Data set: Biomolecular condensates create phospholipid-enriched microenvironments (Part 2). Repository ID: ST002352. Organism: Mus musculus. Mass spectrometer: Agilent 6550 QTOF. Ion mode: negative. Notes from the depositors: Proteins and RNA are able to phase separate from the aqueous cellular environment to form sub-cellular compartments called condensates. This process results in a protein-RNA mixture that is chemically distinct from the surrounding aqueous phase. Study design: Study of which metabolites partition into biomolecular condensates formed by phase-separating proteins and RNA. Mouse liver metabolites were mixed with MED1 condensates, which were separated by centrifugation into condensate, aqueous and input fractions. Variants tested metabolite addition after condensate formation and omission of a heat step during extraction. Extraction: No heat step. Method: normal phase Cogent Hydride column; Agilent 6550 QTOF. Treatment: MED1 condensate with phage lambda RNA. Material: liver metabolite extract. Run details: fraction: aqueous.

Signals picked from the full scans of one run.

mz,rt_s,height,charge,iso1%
342.000,35,3.3e6,1,11
340.001,35,1.4e6,1,22
346.000,35,1.3e6,1,15
267.015,35,9.2e5,1,13
688.996,35,5.6e5,-,-
660.043,35,5.5e5,1,26
359.991,35,1.9e5,-,-
631.089,35,1.8e5,1,32
103.921,35,1.1e5,-,-
300.006,35,1.0e5,-,-
331.997,35,8.7e4,-,-
338.007,35,7.4e4,-,-
288.006,35,5.0e4,-,-
316.045,36,4.6e6,1,18
417.073,36,1.2e6,1,24
253.000,36,9.2e5,1,10
252.015,36,7.9e5,-,-
326.031,36,2.2e5,1,19
435.083,36,2.1e5,1,28
449.099,36,2.0e5,1,25
223.025,36,1.6e5,-,-
165.020,36,1.5e5,-,-
125.996,36,1.4e5,-,-
607.131,36,1.2e5,1,24
104.001,36,1.1e5,-,-
234.005,36,1.1e5,-,-
433.068,36,1.0e5,-,-
285.991,36,9.2e4,-,-
164.035,36,6.8e4,-,-
209.009,36,6.7e4,-,-
335.048,36,6.7e4,-,-
418.030,36,6.4e4,-,-
208.025,36,6.2e4,-,-
82.006,36,5.5e4,-,-
373.083,36,5.1e4,-,-
333.039,36,4.9e4,-,-
281.029,36,4.8e4,-,-
219.488,37,5.5e5,2,24
477.938,37,1.3e5,-,-
394.987,37,1.1e5,-,-
350.997,37,1.1e5,-,-
461.965,37,8.4e4,-,-
191.020,37,7.9e4,-,-
59.013,38,9.5e5,-,-
94.981,38,6.2e4,-,-
194.906,39,3.5e5,-,-
123.044,39,1.1e5,-,-
130.993,39,6.8e4,-,-
138.986,39,5.9e4,-,-
155.002,40,1.7e5,-,-
555.915,40,8.1e4,-,-
145.540,40,7.3e4,-,-
174.955,40,6.5e4,-,-
351.017,40,5.1e4,-,-
162.983,41,1.1e5,-,-
118.993,41,7.4e4,-,-
276.993,42,5.0e4,-,-
115.921,43,2.1e5,-,-
130.946,43,1.4e5,-,-
154.948,43,1.1e5,-,-
195.906,43,6.1e4,-,-
192.991,43,5.2e4,-,-
116.929,44,1.2e6,-,-
292.946,44,7.0e5,1,16
172.958,44,5.4e5,-,-
145.039,44,5.3e5,1,3
312.901,44,2.1e5,1,16
255.233,44,1.6e5,1,19
283.264,44,1.5e5,1,19
117.929,44,1.4e5,-,-
313.065,44,1.2e5,-,-
246.940,44,1.1e5,-,-
158.940,44,1.1e5,-,-
100.934,44,9.5e4,-,-
132.924,44,6.6e4,-,-
173.958,44,5.9e4,-,-
405.021,44,5.7e4,1,38
220.989,44,5.5e4,-,-
227.202,44,4.8e4,-,-
269.249,44,4.8e4,-,-
143.108,44,4.7e4,-,-
159.066,44,4.6e4,-,-
291.084,45,5.8e6,1,10
232.925,45,4.5e6,-,-
292.892,45,2.1e6,-,-
310.903,45,1.3e6,-,-
305.100,45,9.7e5,1,13
233.925,45,6.3e5,-,-
234.923,45,5.2e5,-,-
370.869,45,3.9e5,1,26
336.899,45,3.8e5,1,25
311.902,45,2.4e5,-,-
391.008,45,2.2e5,1,28
144.992,45,1.6e5,-,-
94.995,45,1.4e5,-,-
430.835,45,9.8e4,1,32
352.858,45,9.5e4,1,27
431.088,45,9.3e4,-,-
335.902,45,9.0e4,-,-
334.064,45,8.0e4,-,-
194.989,45,6.8e4,-,-
235.923,45,5.9e4,-,-
114.934,45,5.7e4,-,-
171.139,45,5.7e4,-,-
244.989,45,4.9e4,-,-
218.079,45,4.7e4,-,-
294.983,45,4.6e4,-,-
262.069,46,6.3e5,1,11
293.891,46,3.8e5,-,-
416.088,46,5.5e4,-,-
157.124,46,5.3e4,-,-
412.825,46,5.0e4,-,-
295.890,46,4.7e4,-,-
294.890,47,3.1e5,-,-
329.039,47,2.4e5,-,-
290.099,47,1.4e5,-,-
258.921,47,1.2e5,-,-
199.998,47,1.0e5,-,-
39.004,47,7.4e4,-,-
88.004,47,4.9e4,-,-
228.011,48,1.1e5,-,-
207.995,48,8.5e4,-,-
421.227,50,2.4e5,1,24
248.081,50,1.1e5,-,-
351.221,50,6.2e4,-,-
298.945,51,2.2e7,1,6
339.201,51,3.3e6,1,18
265.149,51,2.4e6,1,13
435.958,51,1.3e6,1,8
321.044,51,8.0e5,1,18
293.179,51,4.6e5,1,17
280.953,51,4.0e5,-,-
212.003,51,3.3e5,1,13
489.277,51,3.3e5,1,31
309.174,51,2.9e5,1,18
279.164,51,2.8e5,-,-
417.211,51,2.7e5,1,27
98.949,51,2.4e5,-,-
333.008,51,1.7e5,1,20
172.992,51,1.6e5,-,-
353.205,51,1.5e5,-,-
187.007,51,1.4e5,-,-
337.204,51,1.3e5,-,-
465.304,51,1.3e5,-,-
323.189,51,1.2e5,-,-
349.003,51,1.2e5,1,25
421.942,51,1.1e5,-,-
201.023,51,8.3e4,-,-
100.946,51,8.2e4,-,-
307.195,51,7.9e4,-,-
381.233,51,6.7e4,-,-
397.227,51,6.1e4,-,-
213.965,51,5.5e4,-,-
451.953,51,5.3e4,-,-
403.195,51,4.9e4,-,-
363.016,51,4.7e4,-,-
311.170,52,5.8e6,1,18
325.185,52,5.4e6,1,18
297.154,52,1.7e6,1,17
617.275,52,2.3e5,1,32
631.290,52,1.4e5,1,36
188.984,52,1.2e5,-,-
574.243,52,6.6e4,-,-
439.124,52,6.4e4,-,-
485.134,52,6.2e4,-,-
588.259,52,6.1e4,-,-
499.149,52,5.9e4,-,-
317.176,52,4.9e4,-,-
603.259,53,2.3e5,1,31
411.094,53,1.2e5,-,-
425.109,53,1.0e5,-,-
660.043,53,1.0e5,-,-
589.245,53,7.4e4,-,-
557.238,53,6.6e4,-,-
689.002,53,5.2e4,-,-
651.375,54,7.5e4,1,41
637.360,55,8.4e4,1,40
623.344,55,6.2e4,1,44
254.982,57,2.8e5,1,8
473.282,57,6.5e4,1,30
248.974,58,3.4e6,1,2
61.988,58,8.7e5,-,-
207.012,58,1.4e5,1,13
168.990,58,8.6e4,-,-
112.986,59,8.8e5,1,2
485.283,59,5.9e5,1,33
68.996,59,1.6e5,-,-
162.914,59,6.2e4,-,-
133.992,60,7.4e5,1,4
161.914,60,4.8e5,-,-
178.845,60,3.3e5,-,-
180.842,60,3.2e5,-,-
171.012,60,2.0e5,1,10
426.082,60,1.1e5,1,21
80.965,60,6.0e4,-,-
233.918,61,6.0e4,-,-
497.167,61,5.8e4,1,31
110.976,62,2.7e5,-,-
403.066,62,5.5e4,-,-
80.917,63,1.7e5,-,-
232.925,63,1.6e5,-,-
78.919,63,1.5e5,-,-
248.081,63,1.2e5,2,29
158.940,63,1.1e5,-,-
631.089,63,6.0e4,1,31
292.892,63,4.6e4,-,-
155.002,63,4.6e4,-,-
116.929,64,3.3e5,-,-
391.008,64,1.8e5,1,27
59.013,64,1.5e5,-,-
194.906,64,1.0e5,-,-
242.997,64,6.3e4,-,-
130.945,64,5.1e4,-,-
189.004,65,7.3e4,-,-
496.273,65,7.1e4,1,30
377.197,65,4.8e4,-,-
512.269,67,5.7e5,1,32
170.997,67,1.1e5,-,-
153.869,68,6.7e4,-,-
215.024,70,6.7e4,-,-
130.957,72,1.3e5,-,-
273.008,72,8.0e4,1,22
155.866,72,4.9e4,-,-
191.020,73,8.5e4,-,-
259.011,73,7.1e4,-,-
245.012,73,5.7e4,-,-
246.994,73,4.7e4,-,-
498.290,74,7.3e5,1,29
261.009,74,6.2e4,-,-
132.954,74,5.2e4,-,-
134.895,75,1.4e6,-,-
136.892,75,4.6e5,-,-
135.895,75,1.6e5,-,-
132.901,75,7.3e4,-,-
636.277,76,6.3e4,-,-
664.308,76,5.1e4,-,-
903.335,77,7.8e4,1,61
818.488,77,7.8e4,1,53
686.269,77,6.7e4,1,29
137.892,77,5.4e4,-,-
714.301,77,5.0e4,1,35
608.246,77,4.7e4,-,-
130.944,77,4.6e4,-,-
919.331,78,2.7e6,1,56
946.349,78,2.7e5,1,60
774.967,79,7.0e4,-,-
801.988,79,5.0e4,-,-
671.267,80,1.4e5,1,37
479.224,81,5.6e4,1,33
129.020,81,4.7e4,-,-
300.039,82,1.1e5,1,14
419.230,83,1.1e5,-,-
613.460,83,8.8e4,-,-
561.489,84,5.0e5,1,41
519.252,84,3.9e5,1,34
563.503,84,2.5e5,1,35
559.473,84,8.4e4,-,-
557.458,84,6.4e4,-,-
597.464,84,6.3e4,-,-
207.140,84,5.8e4,-,-
319.242,85,7.9e5,1,21
34.968,85,6.5e5,-,-
283.265,85,5.8e5,1,19
36.965,85,3.5e5,-,-
317.225,85,1.4e5,-,-
410.222,86,2.3e6,1,22
255.234,86,5.7e5,1,19
291.210,86,4.1e5,1,18
393.278,86,1.3e5,1,20
138.020,86,5.6e4,-,-
165.979,86,4.6e4,-,-
437.242,87,1.3e5,1,25
333.220,87,1.0e5,-,-
299.259,87,6.1e4,-,-
365.246,87,4.9e4,-,-
297.244,87,4.7e4,-,-
242.177,88,3.3e5,1,16
372.304,88,2.4e5,1,27
278.153,88,8.8e4,1,25
271.228,88,5.4e4,-,-
293.177,89,4.7e5,1,18
404.294,89,3.3e5,1,27
329.153,89,1.5e5,-,-
236.106,89,6.5e4,-,-
331.150,89,5.2e4,-,-
551.242,89,5.2e4,1,37
421.154,90,1.6e5,1,23
386.284,90,5.8e4,-,-
108.902,90,5.8e4,-,-
514.284,91,4.9e5,1,31
418.273,91,9.6e4,1,26
388.299,92,1.4e5,-,-
390.298,92,5.1e4,-,-
153.005,93,4.9e4,-,-
420.288,94,2.0e5,1,27
402.278,94,8.9e4,1,26
188.983,94,5.1e4,-,-
398.292,94,4.8e4,-,-
436.283,95,6.2e4,-,-
406.306,96,1.6e5,1,23
183.067,96,6.5e4,-,-
345.207,96,4.9e4,-,-
110.899,97,5.2e4,-,-
186.967,98,7.8e5,1,6
208.935,98,5.0e5,-,-
210.932,98,2.1e5,-,-
453.132,98,1.4e5,1,25
209.935,98,5.1e4,-,-
158.939,99,7.6e4,-,-
241.012,100,2.5e5,1,8
214.990,100,5.5e4,-,-
194.906,100,5.5e4,-,-
330.919,100,5.4e4,-,-
396.020,101,1.9e5,-,-
398.018,101,1.0e5,-,-
124.991,103,5.8e5,-,-
512.269,103,5.5e5,1,31
80.965,103,2.6e5,-,-
163.019,103,2.6e5,-,-
166.018,103,2.5e5,-,-
152.002,103,1.6e5,-,-
110.976,103,1.4e5,-,-
136.007,103,1.3e5,-,-
530.279,103,1.1e5,1,36
447.134,103,8.2e4,-,-
196.029,103,8.1e4,-,-
261.028,103,7.8e4,-,-
571.165,103,6.6e4,-,-
217.030,103,4.7e4,-,-
514.285,104,8.6e6,1,28
305.100,104,9.4e5,1,13
262.069,104,7.9e5,1,10
497.167,104,6.9e5,1,28
248.081,104,3.4e5,2,30
220.988,104,2.1e5,-,-
290.100,104,1.6e5,-,-
238.979,104,1.5e5,-,-
483.151,104,1.5e5,1,23
270.985,104,9.8e4,-,-
252.998,104,9.7e4,-,-
241.073,104,8.0e4,-,-
511.183,104,6.7e4,-,-
202.998,104,6.2e4,-,-
535.122,104,5.7e4,-,-
285.001,104,5.5e4,-,-
188.982,105,3.7e5,-,-
806.375,105,2.8e5,1,44
417.074,105,2.0e5,1,20
138.985,105,1.9e5,-,-
170.991,105,1.8e5,-,-
173.009,106,3.2e5,1,9
142.999,106,3.0e5,-,-
403.066,106,2.9e5,1,14
255.233,106,2.5e5,1,17
153.869,106,2.3e5,-,-
283.264,106,1.6e5,1,19
208.986,106,1.6e5,-,-
155.866,106,1.5e5,-,-
111.009,106,1.3e5,-,-
789.257,106,7.3e4,-,-
210.984,106,5.5e4,-,-
455.109,106,5.3e4,-,-
226.997,107,6.0e6,1,6
99.009,107,1.4e5,-,-
59.013,109,8.1e5,1,2
155.002,110,1.0e5,-,-
165.020,112,1.1e5,-,-
191.020,113,2.0e5,1,8
621.130,113,1.3e5,1,26
145.013,113,6.0e4,-,-
605.156,113,5.1e4,1,28
129.019,114,1.6e5,-,-
242.033,114,7.5e4,-,-
355.051,114,5.9e4,-,-
254.015,114,5.5e4,1,25
57.034,114,4.9e4,-,-
132.954,115,6.8e4,-,-
194.906,116,3.1e5,-,-
302.037,116,9.7e4,1,16
130.956,117,1.8e5,-,-
208.935,119,3.1e5,-,-
147.030,119,5.9e4,-,-
195.906,119,5.3e4,-,-
210.932,120,1.3e5,-,-
112.986,124,3.8e5,-,-
181.051,124,6.9e4,1,15
118.992,128,5.6e4,-,-
158.940,130,7.3e4,-,-
68.996,132,8.3e4,-,-
293.176,134,7.4e4,-,-
279.040,135,6.1e5,1,12
315.042,137,1.0e6,1,12
243.063,137,5.1e5,1,11
381.007,137,1.8e5,1,25
340.001,137,9.3e4,-,-
487.132,137,8.6e4,1,23
248.081,138,2.0e5,-,-
242.177,138,1.0e5,-,-
117.929,138,7.8e4,-,-
189.041,139,4.6e4,-,-
